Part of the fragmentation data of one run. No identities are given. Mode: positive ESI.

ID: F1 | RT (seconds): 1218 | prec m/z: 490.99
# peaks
363.0745 = 28
417.0557 = 12
427.2021 = 7
428.2650 = 8
433.1324 = 6
436.2758 = 6
441.1255 = 7
444.1245 = 7
444.6756 = 9
445.2870 = 8
446.3095 = 9
454.1302 = 13
454.7498 = 7
455.2499 = 12
456.1207 = 7
472.0471 = 39
473.1283 = 100
474.1135 = 13
$$$$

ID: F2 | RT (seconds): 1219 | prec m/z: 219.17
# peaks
99.1004 = 5
135.0085 = 6
145.1471 = 8
147.1590 = 14
148.9341 = 16
151.1645 = 8
161.0924 = 12
163.0977 = 30
173.0386 = 19
174.0327 = 5
176.1552 = 5
177.0793 = 34
178.0080 = 5
183.1245 = 4
190.9789 = 24
201.0513 = 100
202.0074 = 15
203.1071 = 81
$$$$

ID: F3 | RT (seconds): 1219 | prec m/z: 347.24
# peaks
174.0351 = 8
214.1438 = 12
287.1249 = 5
301.1148 = 10
302.0818 = 5
303.2267 = 5
311.0229 = 8
329.1305 = 100
$$$$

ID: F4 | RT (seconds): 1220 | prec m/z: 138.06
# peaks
68.9033 = 6
82.0470 = 11
95.9321 = 100
96.9713 = 30
110.0508 = 27
120.0224 = 11
120.9559 = 14
$$$$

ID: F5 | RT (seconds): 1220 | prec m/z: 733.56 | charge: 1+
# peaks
208.1439 = 19
381.0559 = 22
410.0648 = 35
553.1754 = 20
575.1255 = 31
617.2995 = 20
622.9995 = 24
627.3775 = 30
654.0084 = 26
662.1130 = 20
670.9446 = 20
687.3871 = 25
689.1512 = 40
697.8337 = 29
710.8134 = 20
715.1985 = 100
715.9507 = 61
724.2241 = 38
$$$$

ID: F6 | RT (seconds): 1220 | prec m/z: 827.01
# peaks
344.3442 = 19
374.1475 = 27
402.9641 = 26
432.3018 = 35
460.2055 = 18
607.1537 = 29
611.0917 = 22
613.2106 = 33
636.9183 = 20
646.0524 = 29
684.2130 = 30
738.8964 = 20
748.2802 = 19
782.4644 = 66
791.3451 = 43
792.3907 = 25
808.3199 = 100
814.5894 = 20
$$$$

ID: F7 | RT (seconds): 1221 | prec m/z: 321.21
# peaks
259.1483 = 5
261.0919 = 5
275.2484 = 11
277.3160 = 6
285.1352 = 14
289.0618 = 5
303.0474 = 100
$$$$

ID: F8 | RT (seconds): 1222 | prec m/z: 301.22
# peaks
197.0055 = 4
221.0689 = 6
241.1161 = 9
251.1316 = 4
255.2150 = 15
257.2053 = 6
259.1898 = 16
265.0159 = 8
269.1451 = 40
283.1160 = 100
$$$$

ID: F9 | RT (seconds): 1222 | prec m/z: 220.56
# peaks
137.1176 = 10
148.9537 = 9
150.0445 = 10
151.0247 = 8
161.0807 = 14
162.0289 = 26
174.0884 = 14
175.1159 = 27
176.0330 = 17
177.0743 = 14
177.9406 = 18
179.0805 = 38
192.1960 = 28
193.2276 = 28
202.0724 = 84
203.0509 = 100
204.2091 = 27
205.0723 = 11
$$$$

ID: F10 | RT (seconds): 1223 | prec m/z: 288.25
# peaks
87.9259 = 13
106.0092 = 100
227.1915 = 62
270.1600 = 37
271.1060 = 7
$$$$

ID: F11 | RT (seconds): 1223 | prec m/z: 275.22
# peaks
219.1008 = 8
225.1079 = 45
229.1458 = 13
231.0223 = 5
239.1260 = 11
243.0489 = 4
247.1090 = 5
257.0850 = 100
257.9261 = 6
$$$$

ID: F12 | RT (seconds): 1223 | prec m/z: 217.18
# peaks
118.9369 = 5
131.0706 = 4
133.1440 = 6
145.0740 = 5
147.1333 = 13
161.1109 = 16
171.1375 = 19
173.1739 = 17
175.0379 = 34
185.1174 = 7
188.1239 = 5
189.1089 = 19
199.1218 = 100
200.1560 = 5
$$$$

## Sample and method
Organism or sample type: Ircinia campana
Acquired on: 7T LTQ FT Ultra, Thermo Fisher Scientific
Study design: Dissolved organic matter in reef seawater was profiled to test how sponge metabolism changes its composition. Seawater entering (inhalant) and exiting (exhalent) two Caribbean sponge species was compared with off reef seawater.
Method: reverse phase LC, positive ESI, FT-ICR
Material: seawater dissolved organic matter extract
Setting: near-shore hard bottom reef
Treatment: exhalent seawater
Data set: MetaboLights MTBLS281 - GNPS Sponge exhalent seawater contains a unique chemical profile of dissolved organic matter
